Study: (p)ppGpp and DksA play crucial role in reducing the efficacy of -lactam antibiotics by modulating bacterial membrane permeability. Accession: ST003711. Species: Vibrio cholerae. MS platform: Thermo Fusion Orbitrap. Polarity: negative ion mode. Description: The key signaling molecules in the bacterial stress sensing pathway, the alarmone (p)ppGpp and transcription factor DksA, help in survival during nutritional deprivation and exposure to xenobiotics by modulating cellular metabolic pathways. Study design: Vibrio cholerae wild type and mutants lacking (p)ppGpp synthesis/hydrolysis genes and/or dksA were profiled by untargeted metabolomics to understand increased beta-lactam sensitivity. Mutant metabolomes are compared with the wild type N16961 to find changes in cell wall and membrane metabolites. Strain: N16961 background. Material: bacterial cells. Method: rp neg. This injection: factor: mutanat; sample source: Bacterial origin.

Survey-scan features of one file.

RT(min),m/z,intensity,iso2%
0.05,240.9109,2.9e4,-
0.05,305.8608,2.8e4,-
0.05,196.8849,2.5e4,-
0.05,205.9233,2.3e4,-
0.05,304.9091,1.6e4,-
0.08,324.9083,1.7e4,-
0.08,188.9420,7.1e3,-
0.11,592.7303,5.0e3,-
0.11,464.8027,4.9e3,-
0.14,137.0355,4.6e3,-
0.17,200.0632,3.6e3,-
0.20,438.5844,5.4e3,-
0.20,190.8585,4.2e3,-
0.20,533.7748,3.1e3,-
0.20,142.9749,2.8e3,-
0.23,220.1469,6.6e3,-
0.23,384.8625,6.5e3,-
0.23,141.0192,3.8e3,-
0.23,209.0043,2.5e3,-
0.26,337.9166,4.3e3,-
0.26,185.9473,4.1e3,-
0.26,425.8134,3.3e3,-
0.26,177.0404,3.3e3,-
0.26,173.1182,2.8e3,-
0.29,153.8999,3.0e4,-
0.29,456.8615,5.9e3,-
0.29,90.7737,4.9e3,-
0.29,217.8776,3.4e3,-
0.32,90.9932,1.5e4,-
0.32,474.8343,8.4e3,-
0.32,182.9000,7.5e3,-
0.32,263.9555,5.3e3,-
0.32,328.8307,5.0e3,-
0.32,342.8773,4.5e3,-
0.32,167.9246,4.1e3,-
0.32,542.8216,3.7e3,-
0.32,453.8211,3.3e3,-
0.32,476.8297,2.9e3,-
0.35,290.8540,1.1e4,-
0.35,136.8617,1.0e4,-
